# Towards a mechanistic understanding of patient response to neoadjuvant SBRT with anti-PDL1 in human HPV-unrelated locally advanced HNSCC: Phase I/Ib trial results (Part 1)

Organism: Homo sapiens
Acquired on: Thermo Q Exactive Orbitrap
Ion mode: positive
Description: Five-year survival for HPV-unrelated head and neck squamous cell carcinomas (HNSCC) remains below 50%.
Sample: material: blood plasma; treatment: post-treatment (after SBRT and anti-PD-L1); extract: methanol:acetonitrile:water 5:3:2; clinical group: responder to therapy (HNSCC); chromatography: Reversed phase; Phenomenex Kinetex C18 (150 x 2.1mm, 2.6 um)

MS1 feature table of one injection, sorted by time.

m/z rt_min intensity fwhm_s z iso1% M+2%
332.145 0.71 5.8e4 1 - - -
201.087 0.71 5.8e4 3 - - -
196.961 0.71 5.0e4 3 - - -
199.169 0.71 4.8e4 61 - - -
288.004 0.71 4.7e4 3 - - -
509.189 0.71 3.9e4 6 - - -
247.092 0.71 3.2e4 2 - - -
116.995 0.71 8.3e4 5 - - -
593.157 0.71 6.0e4 9 - - -
443.986 0.71 5.6e4 14 - - -
359.957 0.71 5.0e4 7 - - -
172.169 0.71 3.5e4 10 - - -
164.070 0.71 3.5e4 14 - - -
451.203 0.71 3.4e4 4 - - -
668.176 0.71 3.2e4 7 - - -
262.139 0.72 1.5e5 3 - - -
325.977 0.72 5.9e4 5 - - -
385.980 0.72 5.3e4 3 - - -
269.211 0.72 5.1e4 61 - - -
187.071 0.73 1.6e5 4 - - -
160.060 0.73 9.5e4 5 - - -
317.056 0.73 7.9e4 4 - - -
337.996 0.73 6.3e4 10 - - -
115.958 0.73 4.0e4 10 - - -
180.069 0.73 3.8e4 3 - - -
128.062 0.73 3.2e4 21 - - -
74.024 0.73 2.8e4 1 - - -
97.065 0.73 2.8e4 45 - - -
521.136 0.73 2.6e4 2 - - -
323.980 0.73 1.7e5 5 - - -
445.120 0.73 1.7e5 78 1 44 -
90.092 0.73 1.6e5 56 - - -
154.086 0.73 9.5e4 14 - - -
169.061 0.73 7.9e4 4 - - -
150.038 0.73 5.8e4 3 - - -
182.104 0.73 4.3e4 7 - - -
120.012 0.73 3.4e4 3 - - -
253.216 0.73 2.5e4 6 - - -
138.049 0.74 6.8e4 9 - - -
520.139 0.74 3.9e4 7 - - -
137.060 0.74 3.3e4 51 - - -
150.077 0.74 2.8e4 3 - - -
193.122 0.74 2.6e4 7 - - -
88.113 0.76 3.6e4 5 - - -
138.091 0.76 3.3e4 49 - - -
138.066 0.76 2.9e4 7 - - -
129.091 0.76 2.8e4 4 - - -
85.048 0.76 2.7e4 7 - - -
383.982 0.77 1.1e5 10 - - -
419.177 0.77 7.3e4 5 - - -
314.095 0.77 3.6e4 2 - - -
357.066 0.77 2.6e4 7 - - -
482.154 0.77 2.2e4 3 - - -
215.066 0.77 2.3e5 4 - - -
203.081 0.77 3.4e4 5 - - -
174.995 0.77 2.7e4 7 - - -
316.083 0.77 2.7e4 6 - - -
179.143 0.77 2.5e4 4 - - -
194.081 0.77 2.4e4 6 - - -
225.185 0.77 2.4e4 5 - - -
125.024 0.77 1.7e4 3 - - -
163.112 0.78 2.0e4 3 - - -
117.103 0.79 8.6e4 7 - - -
359.028 0.79 2.7e4 4 - - -
99.092 0.79 2.6e4 3 - - -
227.164 0.79 2.2e4 4 - - -
382.989 0.79 4.2e4 11 - - -
135.117 0.79 2.9e4 43 - - -
109.029 0.79 2.3e4 3 - - -
715.063 0.80 2.7e4 2 - - -
237.221 0.80 2.5e4 5 - - -
192.032 0.81 3.9e4 5 - - -
149.027 0.81 3.8e4 6 - - -
170.958 0.81 3.3e4 6 - - -
141.055 0.81 3.2e4 48 - - -
142.939 0.81 2.5e4 4 - - -
179.040 0.81 2.3e4 2 - - -
188.035 0.81 1.9e4 2 - - -
231.061 0.81 8.1e4 4 - - -
713.066 0.81 3.8e4 3 - - -
204.063 0.81 3.6e4 6 - - -
338.050 0.81 3.3e4 3 - - -
340.047 0.81 2.9e4 2 - - -
281.247 0.81 2.4e4 5 - - -
177.043 0.81 2.3e4 2 - - -
169.097 0.83 8.8e4 4 - - -
199.082 0.83 3.9e4 11 - - -
153.055 0.83 2.2e4 3 - - -
133.968 0.83 3.9e4 8 - - -
71.050 0.83 2.2e4 6 - - -
315.079 0.84 1.7e5 10 - - -
147.044 0.84 5.9e4 8 - - -
174.034 0.84 5.1e4 5 - - -
202.029 0.84 4.6e4 23 - - -
195.968 0.84 4.4e4 9 - - -
176.030 0.84 4.2e4 5 - - -
97.534 0.84 3.6e4 8 - - -
69.071 0.84 3.3e4 21 - - -
112.896 0.84 3.0e4 4 - - -
115.029 0.84 3.0e4 2 - - -
185.092 0.84 2.9e4 7 - - -
192.069 0.84 2.4e4 3 - - -
230.990 0.84 5.3e4 4 - - -
205.029 0.84 5.0e4 3 - - -
137.079 0.84 4.5e4 9 - - -
403.968 0.84 2.9e4 6 - - -
182.947 0.84 2.7e4 3 - - -
121.065 0.84 2.6e4 9 - - -
174.957 0.84 2.3e4 6 - - -
95.032 0.84 2.2e4 3 - - -
174.954 0.84 2.1e4 3 - - -
236.998 0.85 9.3e4 4 - - -
193.034 0.86 2.0e5 4 - - -
87.100 0.86 1.7e5 11 - - -
129.018 0.86 1.6e5 4 - - -
147.029 0.86 1.6e5 4 - - -
175.024 0.86 1.1e5 4 - - -
139.003 0.86 8.8e4 3 - - -
242.982 0.86 8.4e4 10 - - -
189.959 0.86 4.5e4 6 - - -
157.013 0.86 4.0e4 2 - - -
111.008 0.86 3.9e4 3 - - -
294.101 0.86 3.8e4 14 - - -
128.082 0.86 3.0e4 17 - - -
150.077 0.86 2.9e4 3 - - -
187.133 0.86 2.9e4 48 - - -
201.148 0.86 2.7e4 8 - - -
196.097 0.86 2.2e4 3 - - -
307.113 0.86 5.0e4 7 - - -
194.975 0.86 3.8e4 11 - - -
149.953 0.87 5.9e4 15 - - -
166.058 0.87 4.3e4 6 - - -
536.165 0.87 3.1e4 39 - - -
102.536 0.88 8.5e4 4 - - -
205.086 0.88 6.0e4 43 - - -
190.987 0.88 3.3e4 9 - - -
113.024 0.88 3.1e4 53 - - -
182.029 0.88 3.0e4 6 - - -
131.070 0.88 2.8e4 37 - - -
111.541 0.88 3.3e4 10 - - -
288.004 0.88 3.2e4 11 - - -
200.201 0.88 2.6e4 6 - - -
168.102 0.88 2.4e4 8 - - -
190.979 0.89 9.6e4 14 - - -
199.046 0.89 8.4e4 10 - - -
162.058 0.89 6.6e4 12 - - -
192.976 0.89 5.6e4 12 - - -
151.950 0.89 3.5e4 14 - - -
103.087 0.89 2.0e4 3 - - -
172.977 0.90 2.5e5 16 - - -
168.013 0.90 5.7e4 11 - - -
207.033 0.90 3.2e4 2 - - -
253.216 0.90 2.7e4 4 - - -
141.102 0.90 2.7e4 6 - - -
230.982 0.90 2.7e4 5 - - -
137.071 0.90 2.5e4 4 - - -
115.070 0.90 2.5e4 3 - - -
214.003 0.92 7.8e4 11 - - -
73.029 0.92 2.4e4 2 - - -
225.185 0.92 2.3e4 4 - - -
82.066 0.92 3.1e4 22 - - -
196.008 0.92 2.3e4 9 - - -
110.072 0.93 2.9e4 38 - - -
142.939 0.93 2.2e4 3 - - -
197.117 0.93 2.2e4 8 - - -
167.963 0.94 4.2e4 13 - - -
140.082 0.94 3.3e4 50 - - -
92.523 0.94 1.9e4 2 - - -
159.065 0.94 2.4e4 20 - - -
241.154 0.94 2.2e4 2 - - -
88.113 0.95 2.5e4 8 - - -
309.131 0.95 2.1e4 3 - - -
179.107 0.96 2.3e4 10 - - -
109.065 0.96 2.0e4 5 - - -
217.105 0.97 3.0e4 13 - - -
153.055 0.97 2.5e4 13 - - -
227.164 0.97 2.4e4 30 - - -
658.224 0.97 2.4e4 15 - - -
129.139 0.97 2.3e4 2 - - -
196.097 0.97 2.3e4 5 - - -
121.040 0.98 2.9e4 13 - - -
193.122 0.98 2.5e4 6 - - -
215.164 0.98 2.5e4 8 - - -
150.091 0.98 2.1e4 4 - - -
98.014 0.98 1.9e4 4 - - -
279.159 0.99 2.7e5 67 - - -
434.169 0.99 9.6e4 45 - - -
262.038 0.99 9.1e4 5 - - -
153.998 0.99 7.4e4 26 - - -
315.093 0.99 4.6e4 34 - - -
226.084 0.99 4.5e4 11 - - -
235.133 0.99 3.6e4 41 - - -
297.242 0.99 3.0e4 28 - - -
357.066 0.99 3.0e4 16 - - -
359.028 0.99 2.5e4 7 - - -
153.066 1.00 2.4e5 14 - - -
184.986 1.00 6.9e4 39 - - -
99.513 1.00 6.4e4 37 - - -
360.151 1.00 4.4e4 37 - - -
520.139 1.00 3.2e4 32 - - -
253.216 1.00 2.9e4 20 - - -
165.091 1.00 2.7e4 16 - - -
594.158 1.00 2.6e4 14 - - -
183.051 1.00 2.5e4 7 - - -
157.989 1.00 2.2e4 4 - - -
218.139 1.02 2.1e5 6 - - -
169.977 1.02 8.5e4 40 - - -
112.018 1.02 7.4e4 32 - - -
117.960 1.02 2.0e4 3 - - -
113.108 1.02 2.3e4 14 - - -
337.075 1.04 2.3e4 9 - - -
156.984 1.04 2.3e4 6 - - -
110.522 1.04 2.0e4 7 - - -
109.522 1.05 2.1e4 6 - - -
82.015 1.06 2.4e4 15 - - -
241.179 1.06 2.3e4 14 - - -
411.094 1.06 2.7e4 5 - - -
109.065 1.07 2.1e4 9 - - -
203.066 1.08 3.2e4 2 - - -
200.092 1.08 2.2e4 7 - - -
247.129 1.09 3.3e4 10 - - -
187.071 1.09 1.9e4 2 - - -
141.983 1.09 3.3e4 37 - - -
322.077 1.09 3.2e4 6 - - -
595.135 1.09 2.2e4 5 - - -
197.117 1.09 2.2e4 7 - - -
266.139 1.09 1.8e4 2 - - -
150.055 1.09 1.7e4 4 - - -
231.061 1.10 3.4e4 7 - - -
178.991 1.10 3.0e4 37 - - -
90.977 1.10 2.1e4 5 - - -
113.108 1.10 2.1e4 2 - - -
122.547 1.11 1.6e5 41 - - -
111.520 1.11 6.5e4 45 - - -
129.055 1.11 9.4e4 4 - - -
100.510 1.11 2.8e4 21 - - -
100.012 1.12 4.0e4 37 - - -
359.028 1.12 2.6e4 16 - - -
225.185 1.12 2.6e4 21 - - -
269.107 1.12 2.4e4 16 - - -
389.973 1.13 2.9e4 32 - - -
182.058 1.13 2.5e4 11 - - -
107.050 1.13 2.2e4 5 - - -
129.055 1.13 1.0e5 3 - - -
139.988 1.13 6.3e4 35 - - -
156.991 1.13 4.9e4 44 - - -
118.034 1.13 1.8e4 5 - - -
111.021 1.14 1.9e5 40 - - -
102.536 1.14 1.2e5 6 - - -
103.055 1.14 2.7e4 13 - - -
91.055 1.14 2.3e4 2 - - -
150.091 1.14 2.3e4 3 - - -
113.097 1.14 2.1e4 5 - - -
70.030 1.15 4.3e4 11 - - -
83.537 1.15 4.1e4 43 - - -
85.077 1.15 2.1e5 46 - - -
87.092 1.15 7.0e4 38 - - -
98.072 1.15 5.7e4 51 - - -
126.103 1.15 4.8e4 44 - - -
248.100 1.15 2.3e4 3 - - -
120.024 1.16 2.4e5 43 - - -
128.951 1.16 1.6e5 39 - - -
122.020 1.16 6.2e4 42 - - -
84.960 1.16 5.5e4 43 - - -
207.033 1.16 2.9e4 20 - - -
221.117 1.16 2.5e4 15 - - -
113.108 1.16 2.2e4 2 - - -
115.964 1.17 5.2e4 43 - - -
142.939 1.17 2.5e4 17 - - -
107.086 1.17 2.4e4 11 - - -
172.169 1.17 2.9e4 36 - - -
595.135 1.17 2.6e4 7 - - -
164.921 1.17 2.4e4 7 - - -
88.024 1.19 2.1e5 42 - - -
213.148 1.19 2.4e4 17 - - -
331.284 1.19 2.4e4 11 - - -
363.036 1.19 2.1e4 4 - - -
69.071 1.19 2.0e4 5 - - -
81.034 1.19 1.8e4 3 - - -
83.038 1.19 4.1e4 26 - - -
129.091 1.19 2.4e4 6 - - -
164.071 1.19 2.0e4 2 - - -
159.006 1.19 1.8e4 3 - - -
113.096 1.21 2.1e4 4 - - -
125.043 1.21 1.8e4 5 - - -
594.158 1.21 2.6e4 14 - - -
73.029 1.23 2.0e4 6 - - -
71.030 1.24 2.3e4 5 - - -
215.164 1.25 2.4e4 7 - - -
80.026 1.25 2.1e4 9 - - -
133.105 1.25 2.1e4 4 - - -
167.081 1.26 2.4e4 6 - - -
171.076 1.26 2.2e4 6 - - -
186.113 1.26 2.0e4 6 - - -
120.981 1.26 4.1e4 41 - - -
69.034 1.26 3.2e4 41 - - -
237.221 1.26 3.1e4 31 - - -
357.066 1.26 2.9e4 16 - - -
193.122 1.26 2.8e4 16 - - -
107.071 1.26 2.7e4 44 - - -
204.967 1.26 2.4e4 16 - - -
113.108 1.26 2.3e4 12 - - -
331.284 1.26 2.3e4 3 - - -
71.050 1.26 2.2e4 6 - - -
200.092 1.26 2.1e4 2 - - -
151.035 1.27 3.0e5 46 - - -
99.045 1.27 1.4e5 67 - - -
176.013 1.27 1.3e5 42 - - -
128.019 1.27 1.3e5 43 - - -
147.056 1.27 7.1e4 65 - - -
173.030 1.27 5.7e4 46 - - -
102.014 1.27 5.5e4 45 - - -
192.065 1.27 4.6e4 21 - - -
100.033 1.27 4.1e4 40 - - -
201.148 1.27 3.0e4 25 - - -
658.224 1.27 2.7e4 10 - - -
133.101 1.27 2.5e4 15 - - -
411.094 1.27 2.5e4 2 - - -
199.108 1.27 2.4e4 20 - - -
182.058 1.27 2.4e4 4 - - -
157.989 1.27 2.4e4 7 - - -
192.976 1.27 2.2e4 3 - - -
127.059 1.27 2.2e4 6 - - -
115.029 1.27 2.1e4 2 - - -
159.065 1.27 2.0e4 8 - - -
88.113 1.28 2.7e4 7 - - -
156.984 1.28 2.6e4 13 - - -
155.975 1.28 2.1e4 4 - - -
100.511 1.29 2.0e4 4 - - -
204.123 1.29 1.8e4 4 - - -
130.008 1.30 2.3e5 44 - - -
148.018 1.30 2.1e5 43 - - -
102.536 1.30 1.2e5 12 - - -
149.060 1.30 8.0e4 26 - - -
135.003 1.30 6.9e4 25 - - -
150.014 1.30 6.7e4 42 - - -
126.972 1.30 6.0e4 47 - - -
97.040 1.30 4.4e4 61 - - -
94.547 1.30 4.0e4 40 - - -
156.966 1.30 3.1e4 26 - - -
121.101 1.30 2.8e4 36 - - -
301.141 1.30 2.6e4 28 - - -
213.148 1.30 2.4e4 4 - - -
142.123 1.30 2.3e4 13 - - -
109.029 1.30 2.3e4 19 - - -
125.024 1.30 1.8e4 4 - - -
143.040 1.30 3.0e5 43 - - -
199.988 1.30 2.5e5 34 - - -
209.092 1.30 1.7e5 20 - - -
139.982 1.30 1.5e5 25 - - -
145.035 1.30 1.4e5 45 - - -
176.972 1.30 1.3e5 34 - - -
139.018 1.30 1.1e5 24 - - -
171.034 1.30 9.6e4 44 - - -
156.042 1.30 7.8e4 9 - - -
114.972 1.30 7.8e4 43 - - -
129.046 1.30 6.2e4 64 - - -
199.029 1.30 6.1e4 41 - - -
111.985 1.30 5.6e4 37 - - -
102.971 1.30 5.2e4 45 - - -
153.033 1.30 4.5e4 46 - - -
131.049 1.30 4.5e4 18 - - -
101.080 1.30 4.4e4 25 - - -
185.983 1.30 4.3e4 40 - - -
227.983 1.30 4.3e4 33 - - -
186.981 1.30 3.2e4 33 - - -
217.105 1.30 2.6e4 4 - - -
90.977 1.30 2.5e4 7 - - -
435.170 1.31 3.9e4 40 - - -
221.117 1.31 2.9e4 4 - - -
179.107 1.31 2.8e4 16 - - -
263.149 1.31 2.4e4 12 - - -
207.032 1.31 2.3e4 4 - - -
109.065 1.31 2.0e4 5 - - -
141.065 1.33 3.3e4 2 - - -
125.043 1.33 2.2e4 4 - - -
111.081 1.33 3.5e4 52 - - -
76.077 1.33 2.7e4 5 - - -
75.056 1.34 1.9e5 62 - - -
186.956 1.34 1.5e5 33 - - -
171.993 1.34 1.4e5 36 - - -
103.039 1.34 8.5e4 32 - - -
103.087 1.34 3.0e4 23 - - -
253.216 1.34 2.7e4 3 - - -
182.058 1.34 2.4e4 6 - - -
80.026 1.34 2.2e4 2 - - -
107.086 1.34 2.0e4 2 - - -
221.051 1.35 1.1e5 15 - - -
148.977 1.35 9.0e4 33 - - -
130.967 1.35 6.6e4 35 - - -
132.004 1.35 2.8e4 25 - - -
188.092 1.35 2.2e4 5 - - -
110.009 1.35 4.1e4 49 - - -
128.082 1.35 2.9e4 28 - - -
165.091 1.35 2.7e4 12 - - -
69.071 1.35 2.3e4 10 - - -
73.029 1.35 2.1e4 3 - - -
118.034 1.35 1.9e4 5 - - -
162.998 1.37 3.3e4 23 - - -
137.071 1.37 2.8e4 24 - - -
